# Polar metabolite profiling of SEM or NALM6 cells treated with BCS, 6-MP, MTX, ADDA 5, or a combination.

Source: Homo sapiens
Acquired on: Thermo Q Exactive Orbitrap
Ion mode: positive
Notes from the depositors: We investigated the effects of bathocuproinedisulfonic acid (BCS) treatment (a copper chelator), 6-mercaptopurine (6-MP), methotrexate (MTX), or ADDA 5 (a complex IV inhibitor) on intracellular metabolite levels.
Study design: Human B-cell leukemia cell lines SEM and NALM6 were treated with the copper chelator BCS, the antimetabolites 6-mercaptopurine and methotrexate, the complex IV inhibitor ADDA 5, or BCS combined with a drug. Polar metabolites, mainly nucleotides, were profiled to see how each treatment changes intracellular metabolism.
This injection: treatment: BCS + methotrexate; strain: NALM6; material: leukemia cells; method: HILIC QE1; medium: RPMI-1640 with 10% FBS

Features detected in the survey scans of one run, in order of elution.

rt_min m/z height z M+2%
9.18 292.102 1.5e5 - -
9.18 233.065 1.3e5 - -
9.18 103.039 1.3e5 - -
9.18 362.157 1.3e5 - -
9.18 151.086 1.2e5 - -
9.18 287.087 1.1e5 - -
9.18 537.190 1.1e5 - -
9.18 350.157 1.1e5 - -
9.18 272.076 1.0e5 - -
9.18 406.097 1.0e5 - -
9.18 362.082 8.7e4 - -
9.18 300.082 7.8e4 - -
9.21 100.112 4.7e5 - -
9.21 615.153 2.8e5 - -
9.21 403.118 2.1e5 - -
9.21 267.083 1.7e5 - -
9.21 360.113 1.6e5 - -
9.21 341.097 1.3e5 - -
9.21 219.056 1.3e5 - -
9.21 148.054 1.2e5 - -
9.21 189.087 1.1e5 - -
9.21 283.078 1.1e5 - -
9.21 169.097 1.1e5 - -
9.21 208.081 1.0e5 - -
9.21 424.108 9.8e4 - -
9.21 358.124 8.6e4 - -
9.21 360.103 7.6e4 - -
9.23 266.087 5.6e5 - -
9.23 146.044 4.4e5 - -
9.23 265.103 3.9e5 - -
9.23 348.070 3.6e5 - -
9.23 255.064 3.6e5 - -
9.23 305.097 3.2e5 - -
9.23 324.058 2.2e5 - -
9.23 211.064 2.1e5 - -
9.23 255.008 1.9e5 - -
9.23 166.086 1.8e5 - -
9.23 433.108 1.4e5 - -
9.23 449.103 1.3e5 - -
9.23 175.071 1.3e5 - -
